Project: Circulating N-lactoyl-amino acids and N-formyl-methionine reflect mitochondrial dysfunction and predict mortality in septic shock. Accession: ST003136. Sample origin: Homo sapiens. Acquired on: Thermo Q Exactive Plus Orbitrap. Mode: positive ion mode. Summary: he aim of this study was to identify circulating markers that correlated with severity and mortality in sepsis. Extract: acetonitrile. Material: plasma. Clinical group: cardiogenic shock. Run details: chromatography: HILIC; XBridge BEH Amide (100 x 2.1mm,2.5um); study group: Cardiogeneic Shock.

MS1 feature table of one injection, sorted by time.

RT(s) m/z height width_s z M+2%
414 343.216 8.9e4 6 - -
414 387.151 6.0e4 9 - -
414 727.030 3.6e4 7 - -
414 161.038 3.5e4 8 - -
415 257.074 3.0e5 11 - -
415 132.077 1.7e5 34 - -
415 394.145 7.2e4 5 - -
415 416.127 6.9e4 5 - -
415 457.009 6.1e4 16 - -
415 227.064 6.1e4 11 - -
415 171.090 4.4e4 30 - -
416 129.102 7.8e5 7 1 -
416 88.076 5.6e5 21 - -
416 359.043 3.9e5 42 - -
416 342.188 2.6e5 6 - -
416 104.992 2.4e5 77 - -
416 300.167 1.7e5 9 - -
416 381.025 1.5e5 41 - -
416 135.096 1.4e5 33 - -
416 211.069 1.4e5 11 - -
416 157.061 1.2e5 46 - -
416 450.158 1.2e5 5 - -
416 396.989 1.2e5 23 - -
416 277.139 9.1e4 10 - -
416 522.203 7.4e4 9 - -
416 375.018 6.2e4 48 - -
416 478.992 6.0e4 16 - -
416 711.063 5.7e4 11 - -
416 350.228 5.2e4 6 - -
416 109.060 5.2e4 42 - -
416 758.569 5.2e4 19 - -
416 412.964 5.0e4 15 - -
416 106.086 5.0e4 36 - -
416 289.071 4.9e4 42 - -
416 217.129 4.8e4 5 - -
416 158.081 4.6e4 41 - -
416 320.035 4.6e4 18 - -
416 175.108 4.3e4 13 - -
416 336.008 4.2e4 13 - -
416 153.158 4.0e4 30 - -
